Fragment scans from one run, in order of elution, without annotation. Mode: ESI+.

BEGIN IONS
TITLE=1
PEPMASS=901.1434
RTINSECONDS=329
372.130 62
373.146 31
375.150 35
408.106 111
409.111 37
410.117 109
412.092 40
412.124 37
440.057 59
441.059 56
442.061 145
444.082 586
445.088 207
445.176 32
446.084 491
447.091 156
448.086 201
449.097 59
450.091 48
476.032 999
477.037 178
478.030 972
479.032 219
480.028 655
481.033 94
482.028 162
484.069 32
END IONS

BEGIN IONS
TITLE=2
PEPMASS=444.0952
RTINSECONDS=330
167.087 31
344.230 33
350.150 33
361.226 39
365.147 36
372.135 327
373.140 43
374.141 81
375.148 44
388.116 55
406.100 39
408.111 960
409.117 184
410.111 446
411.116 62
412.111 33
441.058 101
441.224 38
442.063 999
442.231 48
END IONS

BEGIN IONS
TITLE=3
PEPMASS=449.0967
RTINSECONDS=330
135.051 30
136.070 31
340.074 32
349.274 30
374.135 72
375.137 33
376.177 37
379.462 37
408.105 49
410.105 232
411.117 86
412.106 51
413.111 35
446.085 999
447.089 308
END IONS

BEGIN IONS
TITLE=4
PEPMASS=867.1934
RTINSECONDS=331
372.136 81
373.141 38
374.140 34
408.112 163
409.113 32
410.109 111
412.132 61
440.054 95
441.057 50
442.058 259
443.060 100
444.084 839
445.086 211
446.084 999
447.089 230
448.086 312
449.084 91
450.085 52
END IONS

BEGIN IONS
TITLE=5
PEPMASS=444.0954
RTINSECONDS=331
372.135 76
374.135 43
408.110 277
409.115 41
410.108 130
441.060 73
442.057 999
END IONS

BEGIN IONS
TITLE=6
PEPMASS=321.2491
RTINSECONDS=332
107.050 34
123.982 30
124.972 31
191.147 44
199.136 49
200.136 32
275.200 149
276.201 46
280.124 43
281.127 188
282.120 999
283.124 541
284.119 748
285.124 78
303.231 39
END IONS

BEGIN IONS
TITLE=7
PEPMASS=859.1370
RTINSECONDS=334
408.109 42
440.056 999
441.060 170
442.054 822
443.056 169
444.056 189
444.084 239
445.055 49
445.091 40
446.084 129
END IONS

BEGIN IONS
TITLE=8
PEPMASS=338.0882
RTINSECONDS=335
45.930 33
69.991 36
107.086 38
108.963 35
119.086 48
121.098 34
125.097 39
131.083 44
153.001 36
171.101 46
175.079 33
180.123 43
191.144 65
199.101 39
199.129 38
200.040 38
212.041 38
217.144 37
249.160 39
275.202 153
291.776 36
293.205 34
302.106 999
303.108 121
304.103 607
305.105 54
318.658 36
336.125 34
END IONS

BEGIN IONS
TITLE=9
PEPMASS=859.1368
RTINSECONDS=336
440.056 999
441.059 183
442.054 897
443.055 148
444.051 216
445.053 44
446.083 49
END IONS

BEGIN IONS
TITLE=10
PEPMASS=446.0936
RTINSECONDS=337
139.089 32
443.056 400
444.050 999
END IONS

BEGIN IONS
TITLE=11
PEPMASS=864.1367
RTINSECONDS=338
440.056 381
441.059 138
442.054 999
443.057 264
444.050 555
445.054 134
446.084 161
447.050 31
447.092 35
448.089 67
END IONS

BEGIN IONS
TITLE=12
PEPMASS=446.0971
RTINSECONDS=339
410.126 34
443.057 323
444.052 999
END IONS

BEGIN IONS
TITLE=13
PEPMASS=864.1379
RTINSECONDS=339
408.111 30
410.129 49
412.121 37
440.056 409
441.059 166
442.053 999
443.055 283
444.052 538
444.084 614
445.060 142
446.086 479
447.092 81
448.092 209
450.102 42
END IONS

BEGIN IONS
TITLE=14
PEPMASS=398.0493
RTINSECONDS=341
128.022 409
128.072 347
129.108 354
131.095 423
132.092 416
139.032 603
141.046 652
155.088 375
164.106 361
167.065 402
192.041 395
194.050 839
205.037 354
205.059 368
236.063 798
262.074 354
284.140 368
287.124 381
309.178 402
322.089 541
322.238 354
341.027 402
349.158 416
356.039 458
358.067 999
364.100 451
369.177 389
396.090 430
END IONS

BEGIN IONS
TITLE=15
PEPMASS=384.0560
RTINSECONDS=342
119.074 43
121.052 46
129.072 40
137.049 34
145.916 35
163.042 36
181.126 40
193.032 35
195.078 47
209.124 38
237.025 35
243.081 39
271.174 41
275.191 38
311.191 40
314.129 68
323.859 36
325.128 36
325.156 40
326.194 36
331.101 38
350.103 276
352.115 71
360.031 35
367.051 49
368.081 43
369.185 35
382.050 999
END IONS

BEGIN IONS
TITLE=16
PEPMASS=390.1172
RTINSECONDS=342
140.048 112
149.182 122
191.075 117
195.072 117
207.117 117
303.117 105
306.027 131
314.126 430
315.129 143
316.139 110
324.066 105
327.929 105
335.961 120
336.067 129
350.103 404
351.875 110
352.118 999
353.119 234
354.124 648
355.102 112
355.133 351
356.135 500
360.144 170
362.065 108
373.142 117
387.060 108
388.038 299
388.087 734
END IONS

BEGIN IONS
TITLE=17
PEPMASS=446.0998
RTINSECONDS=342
91.057 81
124.137 67
179.002 99
183.068 63
198.064 63
206.992 69
208.115 63
223.199 72
242.978 114
366.102 149
369.122 84
370.027 73
370.129 92
373.028 80
374.149 85
382.057 99
390.100 67
396.090 69
397.653 77
403.832 70
410.126 295
411.124 77
412.120 79
417.073 69
420.050 65
443.274 70
444.085 469
446.096 999
END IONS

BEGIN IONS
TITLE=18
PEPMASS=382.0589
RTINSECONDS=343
141.072 448
162.098 431
165.069 415
177.017 328
178.070 319
199.222 392
203.061 344
208.115 367
211.019 328
213.085 344
213.126 328
253.179 344
286.986 407
289.114 375
305.165 359
306.122 479
314.129 375
330.114 448
337.205 423
344.164 328
345.082 448
346.092 495
350.113 328
359.129 384
365.090 400
378.076 328
380.041 999
380.095 328
END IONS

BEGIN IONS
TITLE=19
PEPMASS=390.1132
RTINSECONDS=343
115.056 124
202.075 76
207.080 98
209.752 81
256.098 78
271.174 86
296.151 95
303.106 95
314.123 126
315.144 107
316.135 159
323.121 83
333.174 81
333.293 85
348.159 88
350.105 300
351.101 124
351.371 91
352.114 986
353.114 152
354.125 771
355.125 368
356.131 302
360.138 129
387.046 112
387.076 193
388.089 999
388.181 85
END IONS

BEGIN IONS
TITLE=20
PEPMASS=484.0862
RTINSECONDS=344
200.042 34
282.904 38
309.176 38
372.245 150
373.254 42
374.132 41
377.341 56
384.043 47
386.040 40
386.075 65
388.758 34
427.144 41
444.006 43
444.034 35
444.067 39
445.074 42
446.019 63
446.103 385
448.101 225
449.104 52
450.097 35
451.098 45
464.361 37
481.057 72
481.256 53
482.079 999
482.150 34
482.195 36
END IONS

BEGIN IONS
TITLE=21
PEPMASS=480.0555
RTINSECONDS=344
143.012 132
187.108 132
247.085 129
261.020 150
289.026 153
319.099 132
328.193 132
361.297 132
362.073 144
379.044 144
382.051 452
384.051 377
398.129 132
404.012 159
407.114 147
410.130 236
423.981 132
440.053 132
442.075 535
443.070 156
443.500 170
444.070 846
446.100 978
447.099 194
448.096 404
464.361 132
477.152 135
478.051 999
END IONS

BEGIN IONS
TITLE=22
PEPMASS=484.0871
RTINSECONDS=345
364.406 31
372.252 112
373.260 60
384.045 85
386.075 41
410.121 105
412.121 48
444.075 35
446.102 399
447.109 104
448.103 255
449.102 61
450.095 120
451.093 36
481.270 39
482.081 999
END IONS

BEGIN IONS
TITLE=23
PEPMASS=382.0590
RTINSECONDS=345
111.998 849
112.076 949
129.061 949
209.107 833
222.065 866
244.088 716
247.956 999
251.119 749
297.080 866
299.094 866
304.140 833
309.008 783
311.121 816
319.200 699
319.251 949
333.761 716
337.027 882
337.173 716
338.198 716
339.113 966
341.220 699
346.061 749
346.090 866
347.098 783
350.097 982
353.138 816
359.144 699
360.136 833
END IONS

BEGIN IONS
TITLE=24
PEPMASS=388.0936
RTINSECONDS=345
118.077 77
147.119 80
159.037 74
184.966 69
195.067 86
238.035 97
259.088 77
270.827 76
299.001 70
314.128 629
315.132 109
316.128 206
317.139 70
318.134 76
319.194 70
326.792 74
347.091 76
350.106 914
351.108 192
352.057 77
352.115 859
353.117 125
354.131 676
355.126 155
356.131 139
385.048 103
386.047 732
386.081 999
END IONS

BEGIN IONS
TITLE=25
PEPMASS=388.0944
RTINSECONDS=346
121.065 37
148.115 35
161.155 33
183.812 41
191.079 43
275.914 40
297.118 43
312.256 39
313.185 36
314.129 264
315.131 77
316.130 53
318.142 57
348.159 37
349.148 34
350.104 364
351.107 87
352.118 421
353.117 83
354.125 256
355.126 43
356.132 40
361.093 38
368.066 35
385.052 65
386.048 400
386.081 623
388.090 999
END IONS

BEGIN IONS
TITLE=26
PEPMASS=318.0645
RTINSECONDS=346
93.070 325
95.086 300
123.119 366
128.057 450
139.999 341
145.103 500
155.059 366
155.108 408
161.097 325
169.098 433
188.147 466
202.058 375
207.212 433
208.215 375
211.146 325
223.030 341
226.225 333
235.200 500
236.234 416
243.052 483
244.041 391
254.216 291
280.121 999
282.116 300
283.132 341
288.938 358
315.225 333
316.201 333
END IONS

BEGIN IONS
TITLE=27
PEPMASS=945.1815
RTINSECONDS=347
412.116 41
446.103 408
447.106 76
448.101 361
449.102 95
450.096 94
482.080 678
483.081 182
484.077 999
485.078 268
485.333 96
486.073 480
487.075 129
488.072 107
END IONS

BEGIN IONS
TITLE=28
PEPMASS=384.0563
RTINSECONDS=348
158.057 36
167.139 40
182.805 39
199.065 32
210.135 36
220.109 31
224.000 34
254.892 48
269.705 54
281.152 37
302.196 38
304.133 34
314.130 165
317.043 39
319.191 35
328.095 34
330.120 35
337.198 33
347.076 35
348.089 34
349.095 38
350.104 364
351.107 54
365.059 45
365.839 40
375.954 32
382.050 999
382.211 38
END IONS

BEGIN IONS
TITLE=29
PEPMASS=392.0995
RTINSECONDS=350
105.899 87
127.054 69
156.086 82
211.065 132
223.120 71
261.103 84
268.138 79
279.150 71
282.128 111
298.120 82
303.082 90
314.123 72
315.129 74
316.140 400
318.142 259
319.142 69
351.103 134
352.108 256
353.110 84
353.168 74
354.113 603
355.119 109
356.113 121
357.125 95
389.088 211
389.231 72
390.087 999
390.246 69
END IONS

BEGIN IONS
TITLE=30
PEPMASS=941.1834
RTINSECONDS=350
410.124 56
446.103 264
447.105 121
448.101 238
449.103 43
450.099 76
476.013 32
478.048 97
479.046 33
480.052 103
482.078 919
483.085 172
484.076 999
485.080 123
486.073 259
488.070 54
END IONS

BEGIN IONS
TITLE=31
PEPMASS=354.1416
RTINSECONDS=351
91.054 88
146.077 88
147.118 90
153.041 73
157.058 112
174.022 96
174.095 79
189.161 84
197.997 120
203.135 90
237.166 88
240.053 92
242.034 94
265.129 79
277.142 92
291.199 104
305.255 84
318.121 55
318.159 644
319.157 61
320.112 73
320.159 194
321.121 79
336.169 79
343.179 94
345.890 98
352.122 999
END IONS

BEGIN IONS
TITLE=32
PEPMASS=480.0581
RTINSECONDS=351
175.108 84
191.107 65
212.096 66
230.946 66
265.709 68
285.871 66
287.124 68
295.227 66
297.217 75
334.129 88
352.122 69
365.124 90
382.150 66
402.078 71
406.096 93
409.114 71
410.122 128
423.180 81
440.062 69
442.081 146
443.073 75
444.064 205
446.103 316
447.112 130
448.100 341
469.203 74
477.021 66
478.047 999
END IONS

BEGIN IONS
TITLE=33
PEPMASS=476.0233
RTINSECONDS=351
112.055 94
124.077 89
134.088 80
171.120 82
173.985 78
298.172 85
311.230 72
314.063 92
334.016 80
341.235 102
352.099 80
353.123 78
354.036 74
377.666 74
382.123 94
384.199 83
396.035 102
405.081 82
405.113 76
430.206 78
440.070 74
441.064 96
444.104 74
447.188 82
457.031 82
473.277 89
474.019 999
474.393 85
END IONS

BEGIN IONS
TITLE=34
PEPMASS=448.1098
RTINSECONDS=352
191.002 31
410.126 515
411.127 132
412.123 320
413.127 80
414.118 69
420.007 31
446.102 999
END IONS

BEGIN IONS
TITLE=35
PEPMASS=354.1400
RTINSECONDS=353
97.853 32
125.010 33
128.167 30
162.974 33
190.156 32
194.128 37
258.188 37
261.180 30
262.149 38
265.139 36
278.133 30
305.147 34
306.672 38
312.101 38
318.125 31
318.159 215
321.124 34
322.342 34
324.172 33
335.133 70
335.224 38
346.656 30
351.825 34
352.043 34
352.121 999
END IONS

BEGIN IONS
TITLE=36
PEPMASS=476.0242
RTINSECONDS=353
125.014 155
133.092 219
152.025 166
159.044 158
160.088 173
166.163 170
175.002 170
221.117 158
274.079 158
292.058 155
330.153 196
352.114 189
368.260 162
371.149 151
393.208 151
394.081 151
406.102 196
408.114 170
409.253 170
414.147 211
415.100 185
430.998 166
442.072 332
443.072 155
458.108 192
473.338 343
474.014 999
474.100 170
END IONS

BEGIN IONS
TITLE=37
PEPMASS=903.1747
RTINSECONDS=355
410.126 201
411.128 123
412.121 156
442.070 48
443.076 38
444.069 135
445.071 34
446.104 397
447.103 90
448.100 471
449.105 82
450.097 175
451.102 48
476.008 38
478.049 850
479.051 216
480.045 999
481.049 164
482.043 332
483.046 51
484.044 42
END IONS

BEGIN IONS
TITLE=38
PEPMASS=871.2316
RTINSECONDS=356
410.127 416
411.129 86
412.124 253
413.127 41
446.104 991
447.107 221
448.102 999
449.104 157
450.098 219
451.100 36
END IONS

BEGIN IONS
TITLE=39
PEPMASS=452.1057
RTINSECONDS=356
412.124 250
413.126 143
414.121 169
415.120 34
449.104 291
450.098 999
END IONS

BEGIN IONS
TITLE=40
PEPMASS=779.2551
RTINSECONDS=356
352.123 34
354.130 59
356.131 54
410.126 329
411.130 81
412.125 184
413.127 73
414.122 58
446.103 760
447.105 220
448.101 999
449.101 199
450.098 295
451.099 75
452.096 51
END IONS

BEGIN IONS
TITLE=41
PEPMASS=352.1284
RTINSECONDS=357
104.892 485
124.979 352
127.030 371
133.103 362
143.172 381
155.079 381
156.049 390
157.040 371
187.097 390
202.078 428
207.137 371
211.010 428
226.228 381
228.130 352
278.180 590
308.081 476
314.140 837
316.148 362
318.161 999
319.163 381
321.717 447
323.143 362
327.753 381
329.192 400
331.127 400
332.127 590
338.161 409
350.114 857
END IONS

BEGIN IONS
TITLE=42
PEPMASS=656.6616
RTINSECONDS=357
149.100 55
160.091 122
162.088 88
235.125 50
252.151 71
288.130 124
330.140 796
332.139 150
371.139 139
372.140 169
373.140 115
389.128 457
390.129 354
391.021 84
391.127 183
392.122 100
397.090 52
407.117 610
408.117 999
409.118 654
410.114 160
424.114 51
446.101 72
448.100 59
508.074 62
636.650 52
639.800 53
654.640 75
END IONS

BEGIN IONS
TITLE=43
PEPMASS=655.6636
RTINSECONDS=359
142.021 70
157.041 114
197.126 74
198.078 86
235.136 116
269.133 78
287.265 70
305.088 75
330.142 108
353.155 73
371.145 172
372.138 122
373.141 70
380.652 77
389.129 471
390.128 464
390.210 73
391.125 322
396.118 73
405.100 70
406.101 123
407.118 999
408.116 883
409.115 710
410.114 263
424.091 74
426.088 115
640.654 77
END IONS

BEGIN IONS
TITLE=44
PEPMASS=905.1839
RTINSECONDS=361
232.039 38
406.103 40
408.103 35
410.125 205
411.135 49
412.122 136
442.069 140
443.069 99
444.070 238
445.073 55
446.099 314
447.101 118
448.100 425
449.104 110
450.093 140
452.105 39
476.015 127
477.015 51
478.045 271
479.018 63
479.057 54
480.054 715
481.061 122
482.058 999
483.064 195
484.063 481
485.066 90
486.065 163
END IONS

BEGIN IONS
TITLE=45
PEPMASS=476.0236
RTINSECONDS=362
140.114 34
141.077 40
154.074 33
190.085 34
194.010 32
197.806 34
224.015 34
225.056 43
233.822 39
236.006 33
344.995 41
404.085 34
406.092 78
422.072 67
424.102 47
441.057 123
442.073 127
443.056 38
444.071 61
455.032 38
458.038 51
458.825 38
459.319 55
473.342 35
474.017 999
474.187 33
474.338 77
474.386 39
END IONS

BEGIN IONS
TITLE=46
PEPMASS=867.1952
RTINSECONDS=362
410.128 96
412.126 66
442.072 499
443.076 226
444.070 999
445.072 297
446.069 434
446.098 328
447.068 79
447.104 67
448.100 269
449.104 51
450.097 57
END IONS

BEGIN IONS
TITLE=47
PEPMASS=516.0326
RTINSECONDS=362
97.990 72
121.065 101
163.121 80
173.055 80
188.098 72
194.071 72
232.133 72
240.069 83
285.155 156
364.190 85
380.708 86
420.111 72
441.068 83
442.070 658
445.086 75
446.062 134
446.102 91
457.040 88
478.051 857
479.053 191
480.044 999
480.763 83
481.047 91
482.043 588
483.039 114
484.051 83
514.027 641
514.106 75
END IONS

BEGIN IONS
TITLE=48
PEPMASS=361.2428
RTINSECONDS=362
91.056 269
101.018 306
105.072 296
108.022 279
125.015 263
127.035 269
133.101 253
134.991 279
157.043 360
175.008 338
176.039 263
188.106 242
192.057 365
194.050 999
197.135 414
248.116 253
260.104 253
261.030 242
282.188 344
285.091 279
286.117 274
305.066 376
313.158 242
322.089 704
326.037 253
337.090 258
339.223 253
356.806 322
END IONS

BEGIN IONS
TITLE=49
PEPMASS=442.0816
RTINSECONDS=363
191.005 278
410.128 232
425.085 281
439.060 346
440.062 999
END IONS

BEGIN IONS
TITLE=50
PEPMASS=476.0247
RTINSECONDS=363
442.073 30
457.036 32
474.017 999
474.374 40
END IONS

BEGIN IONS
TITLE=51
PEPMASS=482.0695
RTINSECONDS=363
196.072 45
215.069 79
236.015 46
255.060 53
281.039 45
293.086 56
357.140 51
378.211 45
403.088 49
404.087 74
405.109 46
406.035 60
406.092 74
410.126 56
420.968 51
422.030 48
432.069 49
440.070 53
441.066 79
442.068 92
443.095 45
444.068 74
446.090 105
448.099 133
465.906 47
479.020 154
479.755 50
480.050 999
END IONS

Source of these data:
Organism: Cyanobacteria
MS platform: maXis
Preparation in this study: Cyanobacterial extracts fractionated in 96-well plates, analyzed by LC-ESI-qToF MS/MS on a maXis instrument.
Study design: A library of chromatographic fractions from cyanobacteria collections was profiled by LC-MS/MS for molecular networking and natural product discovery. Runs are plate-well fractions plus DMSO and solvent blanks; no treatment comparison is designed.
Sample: method: LC-ESI-qToF MS/MS, maXis
Title: Cyanobacteria
